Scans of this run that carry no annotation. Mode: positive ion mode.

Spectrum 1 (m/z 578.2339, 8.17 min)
202.086;1000
377.151;536
203.088;344
160.078;225
156.077;218
329.123;211
317.130;199
478.962;187
141.070;165
149.126;165
528.093;163
318.196;158
195.045;156
299.115;151
336.172;146
298.042;141
250.054;139
367.983;139
443.142;139
244.132;134
335.887;134
389.146;132

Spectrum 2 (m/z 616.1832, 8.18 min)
616.175;1000
557.162;600
558.169;324
559.164;179
614.177;159
277.128;147
529.479;145
321.117;141
554.267;137
346.941;131
328.019;129
416.166;127
451.958;123
580.159;123
245.112;115
614.213;115
246.901;111
402.114;111
213.977;109
498.180;109
135.005;107
433.113;107

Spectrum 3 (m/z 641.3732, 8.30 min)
331.963;1000
271.987;909
447.918;896
476.500;883
397.962;871
199.023;831
158.071;818
290.135;792
475.080;741
190.082;727
537.893;714
337.783;702
438.012;688
550.432;688
570.592;688
638.664;676
466.341;663
546.089;663
563.148;663
286.944;649
239.068;637
558.144;623

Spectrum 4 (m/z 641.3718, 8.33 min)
351.019;1000
350.367;972
133.068;957
565.039;943
339.174;914
342.982;914
561.964;871
318.015;857
331.137;772
424.966;772
452.899;743
578.071;743
361.110;729
639.333;714
166.115;700
300.904;700
406.095;700
453.995;700
223.097;686
327.972;686
517.998;671
550.969;657

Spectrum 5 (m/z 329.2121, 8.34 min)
329.208;1000
246.020;198
183.115;189
130.068;164
239.074;159
266.257;154
282.160;152
189.024;147
327.191;145
170.936;141
327.162;138
247.242;136
272.105;136
326.212;134
280.061;131
186.989;124
234.923;124
281.111;124
259.126;117
228.047;111
321.257;111
149.129;108

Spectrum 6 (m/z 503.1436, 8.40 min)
503.139;1000
197.009;387
207.032;281
178.997;256
149.060;240
143.160;220
189.024;216
337.104;209
160.991;205
345.154;200
226.065;183
339.105;183
345.659;149
135.000;145
161.989;145
168.050;136
334.104;136
265.015;134
225.039;131
372.084;131
344.148;127
105.034;125

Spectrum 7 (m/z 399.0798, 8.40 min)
399.075;1000
149.059;533
197.013;415
105.032;352
215.025;352
179.001;311
160.988;276
337.106;219
189.018;192
224.962;139
253.185;131
247.036;126
377.000;126
319.223;124
341.197;124
360.005;124
250.038;122
340.098;120
283.083;118
290.074;118
190.024;116
249.044;116

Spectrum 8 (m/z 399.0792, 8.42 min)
399.074;1000
160.988;293
149.059;224
378.007;191
215.018;189
337.104;169
197.010;167
189.021;160
179.000;152
361.151;116
335.993;113
381.299;111
243.209;107
358.128;107
203.151;106
117.961;104
367.094;104
345.060;102
361.197;102
357.996;99
359.991;99
155.969;97

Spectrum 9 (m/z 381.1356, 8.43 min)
149.058;1000
274.932;811
331.212;748
379.183;730
189.019;622
259.013;622
296.975;613
267.874;604
268.085;604
244.123;595
257.942;576
360.248;576
256.984;567
186.097;559
155.048;541
342.109;541
249.023;523
338.112;523
369.015;514
235.992;505
133.065;496
204.034;496

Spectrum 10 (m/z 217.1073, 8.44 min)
217.104;1000
160.989;630
178.999;555
105.032;510
197.012;319
215.022;233
186.043;216
117.000;196
129.023;185
157.107;185
180.996;182
205.128;182
127.048;171
165.992;171
192.110;171
160.102;160
165.007;160
205.085;157
194.098;154
215.210;151
215.088;148
173.105;146

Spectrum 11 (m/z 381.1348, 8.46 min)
381.130;1000
379.155;135
189.022;95
360.006;95
207.030;64
343.125;64
116.052;58
239.937;57
339.091;56
342.209;53
225.051;52
261.077;52
293.122;52
295.197;51
340.102;49
144.081;47
341.098;47
124.993;47
341.888;47
255.967;46
248.059;45
339.190;44

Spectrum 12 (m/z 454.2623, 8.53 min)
313.237;1000
314.242;306
449.157;180
291.972;166
442.087;134
189.017;124
401.069;120
226.050;117
311.261;115
195.034;109
452.233;107
433.157;105
143.975;101
216.898;101
244.067;101
311.034;101
397.200;101
321.014;99
255.983;98
346.281;98
390.038;98
278.182;96

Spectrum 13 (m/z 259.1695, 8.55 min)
259.168;1000
189.024;252
243.132;139
218.069;127
200.908;121
237.100;119
257.198;119
109.097;114
253.883;114
128.062;110
173.092;108
105.070;106
120.089;104
121.095;102
143.093;100
246.992;98
168.944;94
174.998;92
220.932;90
235.091;90
142.943;88
216.210;88

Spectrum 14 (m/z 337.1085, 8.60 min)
337.106;1000
207.034;226
165.992;156
292.915;146
323.322;146
247.130;140
185.040;137
213.122;135
97.064;133
131.039;129
249.186;129
319.239;125
273.213;123
296.906;123
168.977;120
216.975;120
165.086;118
208.034;118
297.074;118
221.160;112
310.178;112
123.038;110

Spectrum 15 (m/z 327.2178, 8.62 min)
327.213;1000
285.281;175
291.234;138
295.030;134
207.036;130
325.223;127
267.270;125
230.838;123
307.028;121
259.979;119
279.049;110
183.045;106
247.208;106
325.156;106
298.111;104
270.021;102
285.176;102
195.047;99
274.181;99
198.910;95
276.052;95
249.048;93

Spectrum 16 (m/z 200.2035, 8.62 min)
128.949;1000
156.098;1000
157.077;987
186.084;936
177.013;897
155.071;884
158.009;884
158.959;833
181.983;820
140.959;782
177.079;782
198.094;782
128.058;769
156.957;769
134.959;731
147.075;705
165.007;705
196.066;705
110.976;692
184.994;666
182.964;654
189.161;641

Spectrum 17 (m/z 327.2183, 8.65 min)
258.994;1000
252.075;916
312.236;902
179.903;888
325.230;874
285.012;845
177.007;831
144.040;817
307.189;775
302.875;760
325.279;760
252.917;747
217.095;733
249.180;733
182.999;719
285.291;705
105.065;691
223.026;676
303.274;676
325.174;676
285.059;648
269.227;634

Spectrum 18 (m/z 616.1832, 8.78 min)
616.175;1000
557.163;664
614.183;231
558.168;199
555.152;126
447.522;102
207.007;95
297.939;85
309.957;85
540.000;85
598.288;82
311.181;81
544.156;81
249.950;80
469.454;80
561.247;78
464.246;77
301.215;74
300.939;73
488.451;70
543.158;70
161.045;69

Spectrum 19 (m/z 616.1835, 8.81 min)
557.156;1000
558.166;447
614.178;233
565.205;163
567.914;161
351.974;155
477.217;138
291.122;136
276.942;132
531.015;130
555.176;124
556.157;122
407.845;119
559.164;117
459.000;113
225.048;109
386.032;109
393.185;109
569.837;109
614.021;109
228.089;107
459.222;107

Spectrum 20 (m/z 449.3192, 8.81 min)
308.295;1000
309.298;300
373.152;109
195.031;106
310.322;104
426.317;104
361.000;99
173.074;96
207.036;96
347.920;96
266.079;94
177.164;93
215.100;93
317.054;93
426.518;93
447.289;93
370.212;88
365.129;86
413.070;86
430.279;86
189.032;85
396.982;85

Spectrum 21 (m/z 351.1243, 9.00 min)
351.120;1000
291.190;194
349.227;143
328.997;138
205.116;135
332.221;135
101.947;133
292.195;131
279.146;129
313.979;126
337.725;122
95.059;119
132.994;119
256.050;119
305.148;119
287.136;117
177.087;115
264.892;112
207.033;107
149.985;103
310.982;98
310.189;96

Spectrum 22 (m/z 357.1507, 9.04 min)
268.921;1000
212.199;846
312.183;846
263.198;833
315.175;807
197.012;795
211.065;795
277.075;769
343.071;692
355.181;692
248.904;666
218.093;654
134.019;641
101.945;628
313.185;628
310.975;602
281.125;589
335.085;589
262.211;577
237.158;564
225.040;551
244.985;551

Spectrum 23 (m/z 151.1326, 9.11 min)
135.104;1000
134.096;587
151.130;273
136.106;145
120.081;140
122.097;56
105.070;47
118.062;40

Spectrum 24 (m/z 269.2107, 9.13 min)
269.208;1000
207.031;188
242.096;86
255.022;76
171.113;73
247.039;71
186.894;70
155.046;68
267.037;68
230.246;62
115.971;61
206.923;61
234.957;61
174.983;60
253.091;57
189.022;55
225.048;55
98.985;54
154.937;54
246.048;54
248.060;52
205.008;51

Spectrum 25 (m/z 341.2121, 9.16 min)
104.106;1000
319.209;942
248.135;900
281.145;900
225.043;886
326.216;843
228.973;829
304.707;829
189.020;814
123.116;800
277.947;800
297.297;800
289.908;785
322.317;771
255.057;757
282.909;757
163.950;743
216.898;743
120.994;728
184.072;714
207.033;714
271.239;714

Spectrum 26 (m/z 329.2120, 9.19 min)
219.090;1000
234.935;919
177.034;893
239.998;893
202.998;826
317.189;826
308.911;786
326.925;746
327.222;746
196.914;706
307.213;693
286.307;680
107.965;666
311.203;640
247.036;613
287.980;613
309.002;613
163.113;560
249.991;533
313.193;533
289.156;506
303.898;440

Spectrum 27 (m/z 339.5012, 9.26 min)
225.041;1000
261.257;783
279.046;735
298.899;687
303.221;687
107.965;650
207.116;650
295.211;638
297.023;626
313.211;614
207.033;602
266.124;602
273.845;602
328.128;590
280.064;578
337.330;578
165.081;566
230.119;566
276.982;554
301.913;542
190.964;530
150.137;506

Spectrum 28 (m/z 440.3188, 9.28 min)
397.269;1000
422.301;641
398.272;265
173.025;175
423.304;133
189.164;119
438.280;101
349.999;100
207.033;97
209.031;96
379.258;96
142.025;93
155.008;93
319.952;93
419.718;91
300.300;90
307.220;88
334.143;88
365.138;87
429.169;87
162.998;85
317.898;85

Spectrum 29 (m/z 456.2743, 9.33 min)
195.042;1000
389.995;840
327.029;805
419.225;793
453.755;793
277.217;782
181.122;724
162.940;713
453.788;713
274.102;701
197.138;644
216.099;644
415.809;644
243.113;621
390.837;621
415.241;621
222.070;609
410.986;609
126.041;598
193.007;598
390.959;598
244.876;575

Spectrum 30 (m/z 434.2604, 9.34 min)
434.254;1000
365.128;160
124.118;90
332.185;90
414.172;88
189.021;86
192.963;86
431.747;86
106.077;81
203.174;81
102.066;79
199.097;79
248.235;79
315.172;79
343.989;79
176.981;77
271.197;73
307.081;73
312.165;72
369.038;72
369.137;72
380.464;72

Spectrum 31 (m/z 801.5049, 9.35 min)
801.493;1000
135.003;38
459.256;36
462.203;36
429.054;35
405.906;34
681.107;34
388.025;33
730.175;33
754.925;32
455.906;32
504.570;32
616.173;31
650.422;31
622.026;30
508.278;30
285.099;29
333.081;29
655.813;28
778.476;28
461.216;27
490.428;27

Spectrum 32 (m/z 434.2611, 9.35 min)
434.255;1000
148.996;130
351.154;123
393.201;108
387.159;105
383.171;98
230.878;94
274.115;93
278.106;93
389.968;90
375.076;88
227.113;80
164.930;79
305.002;77
154.073;75
263.026;75
360.297;73
405.157;70
190.000;68
235.131;68
311.965;68
331.210;68

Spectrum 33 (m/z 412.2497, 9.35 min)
412.244;1000
409.729;210
410.236;197
285.239;193
243.120;172
332.040;156
271.147;125
305.016;120
150.129;116
387.061;114
269.133;112
287.163;112
212.098;108
350.982;108
378.251;108
389.013;104
307.018;102
407.178;102
201.109;100
245.159;100
397.181;100
270.980;98

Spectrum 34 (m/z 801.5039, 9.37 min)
801.492;1000
696.126;66
461.972;63
175.033;57
744.826;55
364.001;54
520.419;54
482.833;51
568.973;51
384.344;47
576.770;47
629.020;47
230.107;46
364.282;45
557.176;45
189.022;44
663.080;44
375.905;41
475.809;41
602.018;41
703.771;41
756.757;41

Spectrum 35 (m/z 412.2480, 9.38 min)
183.042;1000
285.250;904
319.184;904
361.011;890
359.244;876
327.220;835
161.128;822
293.801;822
174.882;808
280.121;808
373.174;794
409.744;767
410.301;767
329.195;753
205.082;740
383.405;740
104.104;712
264.270;712
271.088;712
325.979;712
343.214;712
269.041;698

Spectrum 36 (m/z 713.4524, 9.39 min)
400.958;1000
445.172;973
711.061;946
644.020;932
295.014;878
627.040;797
375.948;784
625.197;743
673.008;743
178.124;689
200.105;689
250.079;689
224.070;676
375.195;662
653.308;662
342.205;649
376.967;649
458.335;649
644.199;649
612.243;635
365.130;622
135.090;608

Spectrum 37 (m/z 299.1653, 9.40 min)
258.280;1000
281.189;552
222.138;431
297.184;431
160.084;425
111.117;391
167.063;374
197.009;374
112.987;368
195.971;368
261.139;368
297.229;368
244.148;356
172.096;350
235.121;350
131.082;345
255.913;345
197.096;322
215.991;322
221.225;316
235.149;316
199.113;310

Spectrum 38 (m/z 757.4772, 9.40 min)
757.467;1000
419.230;85
651.092;65
573.506;62
287.861;60
441.857;58
343.170;57
410.914;56
667.911;56
726.812;52
747.855;52
466.965;51
532.810;50
618.032;50
133.049;49
411.446;49
661.452;49
184.069;47
268.076;47
365.133;47
426.822;47
449.056;47

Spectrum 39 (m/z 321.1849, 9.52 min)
321.180;1000
319.219;174
207.137;143
319.074;139
134.093;129
239.891;129
317.097;129
231.171;124
174.948;117
233.151;117
301.212;117
268.901;115
225.171;113
302.238;113
135.000;110
250.999;110
258.870;103
273.211;99
155.061;96
208.123;94
225.996;94
225.072;92

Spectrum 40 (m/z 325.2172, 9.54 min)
325.213;1000
189.024;91
136.927;78
181.015;74
269.093;74
305.252;74
277.254;71
211.144;70
284.102;70
193.015;69
303.277;67
123.080;66
102.928;64
154.939;64
286.307;62
208.968;59
243.020;59
282.263;56
194.884;53
240.270;53
285.089;53
323.201;53

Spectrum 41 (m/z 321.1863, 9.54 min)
321.182;1000
303.225;148
207.136;94
209.063;80
222.123;79
290.216;79
98.973;77
273.157;77
233.148;75
171.111;73
194.964;72
319.084;72
277.085;71
292.023;70
136.929;68
244.222;68
288.243;68
269.224;67
285.224;64
301.211;64
200.032;63
105.070;62

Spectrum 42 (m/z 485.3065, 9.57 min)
313.273;1000
445.265;578
427.260;358
365.302;353
314.279;341
462.110;309
338.049;234
163.075;214
444.095;214
393.237;197
450.411;194
467.300;191
465.164;182
342.069;179
98.981;168
339.215;168
445.101;168
164.078;165
184.069;165
360.074;165
200.074;162
451.721;162

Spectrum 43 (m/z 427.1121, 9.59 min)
160.990;1000
197.014;848
179.004;747
163.071;710
105.033;659
362.135;638
399.112;551
351.348;522
102.970;507
367.663;507
381.099;449
255.063;442
362.025;428
425.302;399
151.045;391
118.925;384
164.151;377
365.138;377
136.929;370
219.023;362
309.201;362
341.021;362

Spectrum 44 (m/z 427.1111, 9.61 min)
105.034;1000
179.001;325
399.111;319
163.074;281
160.994;278
425.253;240
199.970;230
305.983;230
297.867;227
197.010;214
215.020;211
189.036;202
323.087;196
216.969;192
417.072;186
320.205;183
340.139;183
172.956;180
198.024;180
221.063;173
235.088;173
297.019;170

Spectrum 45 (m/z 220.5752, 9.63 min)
105.032;1000
179.000;858
160.991;742
161.097;373
197.013;344
219.034;270
215.015;239
209.066;237
106.037;155
139.000;140
116.999;136
164.982;134
181.034;132
200.062;132
131.009;130
161.134;130
202.018;130
206.092;130
185.013;128
189.167;122
163.986;120
198.008;120

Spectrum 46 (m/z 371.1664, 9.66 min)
371.161;1000
333.688;222
209.959;171
318.015;166
349.001;162
348.005;160
145.098;153
355.943;151
123.122;148
331.228;148
339.017;148
213.053;146
292.145;146
346.000;146
245.933;139
369.166;139
309.965;137
340.000;135
314.875;133
325.225;133
328.232;133
311.259;130

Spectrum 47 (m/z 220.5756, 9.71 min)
105.034;1000
197.013;822
160.991;580
179.000;578
215.025;201
163.074;195
147.986;190
198.017;184
155.041;149
177.031;144
164.077;142
195.120;138
216.026;136
105.069;134
105.004;132
160.087;132
163.003;128
161.091;115
168.006;115
162.005;113
165.993;113
184.005;113

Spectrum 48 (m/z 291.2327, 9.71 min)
105.034;1000
189.019;781
131.084;632
289.207;605
257.089;562
207.030;553
163.141;535
179.004;535
137.092;526
223.115;509
265.904;483
136.931;474
215.179;474
155.073;465
165.969;465
289.153;465
151.976;456
265.959;439
191.983;412
220.073;412
250.029;404
266.066;395

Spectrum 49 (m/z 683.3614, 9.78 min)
365.136;1000
341.207;984
342.211;214
366.137;212
341.105;116
367.134;90
531.166;88
343.210;77
359.206;69
397.248;69
365.095;68
347.182;66
575.452;60
287.949;57
317.111;57
576.163;57
372.168;56
411.923;54
379.832;53
671.269;53
589.288;52
371.163;51

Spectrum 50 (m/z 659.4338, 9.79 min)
341.206;1000
342.213;239
365.138;197
557.168;86
618.359;83
642.599;83
360.924;79
225.879;77
515.008;75
567.862;74
155.142;72
617.158;66
648.652;66
556.228;64
635.335;64
525.923;63
344.185;62
414.994;62
343.215;60
552.949;60
377.203;58
522.920;58

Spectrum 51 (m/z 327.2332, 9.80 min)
327.229;1000
325.211;292
285.285;79
274.946;70
268.849;63
171.006;57
209.057;54
286.280;51
310.326;51
245.883;50
257.108;49
97.097;48
246.973;47
251.116;47
109.097;45
265.177;45
298.060;41
261.125;38
231.092;37
285.193;37
309.219;37
293.156;35

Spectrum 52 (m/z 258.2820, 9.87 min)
258.279;1000
105.069;346
82.930;117
129.087;107
157.904;107
109.112;102
115.057;102
231.059;100
201.097;98
237.219;98
143.070;97
177.877;95
232.068;95
183.115;93
92.996;91
132.080;91
256.291;90
223.883;88
137.129;86
160.057;86
133.058;84
97.103;83

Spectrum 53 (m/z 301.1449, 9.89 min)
301.141;1000
258.283;72
285.224;63
226.936;56
245.219;56
251.040;51
123.120;50
286.216;49
177.135;48
123.043;47
181.119;47
297.885;47
276.125;46
157.072;46
93.061;43
135.116;43
192.955;43
187.155;43
143.093;42
298.177;42
239.881;41
264.245;41

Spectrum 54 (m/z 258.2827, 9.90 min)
184.110;1000
240.267;930
233.067;916
186.021;901
207.036;873
256.305;831
135.943;817
158.933;817
229.950;803
174.005;789
120.054;732
195.048;718
255.977;704
210.025;690
228.107;690
240.193;690
189.022;662
228.002;606
236.907;606
256.263;606
197.135;578
135.086;535

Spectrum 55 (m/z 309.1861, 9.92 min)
309.184;1000
241.042;156
257.060;150
261.074;146
110.976;130
164.047;127
137.136;119
306.676;117
287.089;113
285.180;109
205.998;106
303.142;100
307.231;96
241.134;84
272.076;84
245.244;81
151.145;77
241.110;77
288.128;73
135.007;71
139.115;71
153.008;71

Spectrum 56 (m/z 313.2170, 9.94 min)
149.058;1000
255.143;571
246.948;563
311.202;516
238.128;438
252.910;430
297.184;422
187.041;414
221.925;414
204.988;398
254.105;375
195.039;367
237.097;367
276.002;367
231.901;360
277.251;360
198.927;320
273.173;320
231.080;313
213.041;305
224.091;305
239.124;281

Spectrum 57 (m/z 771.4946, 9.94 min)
771.486;1000
507.274;180
616.169;176
184.077;163
371.167;159
345.241;151
467.210;147
246.111;142
511.267;139
732.090;139
243.123;137
305.840;137
529.077;137
465.878;135
285.227;127
682.063;125
183.099;123
382.902;123
533.697;123
711.235;120
728.385;120
403.976;118

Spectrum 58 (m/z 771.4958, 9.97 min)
666.030;1000
214.050;985
136.045;922
331.014;906
296.941;859
187.100;812
520.724;812
324.902;797
545.940;797
340.315;781
617.607;766
263.262;750
533.002;719
617.177;719
633.004;719
315.225;688
463.398;688
732.171;688
667.227;672
726.925;672
427.192;640
685.362;625

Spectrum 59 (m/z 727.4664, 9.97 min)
727.462;1000
299.997;76
434.276;75
652.138;75
641.348;74
416.890;71
309.187;69
392.318;68
483.249;68
599.326;66
185.127;64
579.785;62
487.089;61
324.984;60
572.739;60
624.685;60
725.565;58
343.038;56
513.722;56
698.139;55
317.008;54
378.038;54

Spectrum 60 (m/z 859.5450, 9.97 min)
859.542;1000
507.973;166
582.366;159
325.903;142
557.063;142
556.383;137
579.052;135
841.210;135
531.107;120
662.542;120
663.239;120
320.982;118
362.802;118
417.341;118
429.891;116
472.949;116
240.017;113
654.840;113
199.978;111
857.018;111
771.484;108
481.793;104

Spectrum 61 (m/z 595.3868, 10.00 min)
324.160;1000
107.965;987
315.013;869
520.324;842
166.090;790
189.025;763
301.143;737
440.076;711
371.401;698
569.163;698
313.214;684
519.580;684
523.247;671
323.200;658
541.907;632
297.239;618
314.215;618
326.209;618
387.202;618
266.202;605
325.219;592
447.240;579

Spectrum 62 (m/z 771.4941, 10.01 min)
771.484;1000
118.003;63
714.913;62
333.917;58
331.025;56
274.900;53
331.166;52
397.038;51
768.536;51
668.925;49
305.009;48
358.879;48
183.104;48
530.877;48
127.031;46
507.046;46
282.933;45
324.196;45
377.945;43
578.401;43
596.154;43
768.933;43

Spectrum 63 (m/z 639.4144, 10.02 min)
639.407;1000
327.228;140
323.197;116
537.501;112
342.209;89
501.954;88
325.221;87
337.101;85
246.101;84
299.198;79
454.267;79
550.960;79
192.024;77
97.101;76
590.400;76
300.974;75
558.483;75
377.218;73
366.131;72
162.970;71
276.135;71
337.162;71

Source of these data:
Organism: Actinomyces meyeri
Acquired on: maXis
Sample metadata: material: biofilm extract
Data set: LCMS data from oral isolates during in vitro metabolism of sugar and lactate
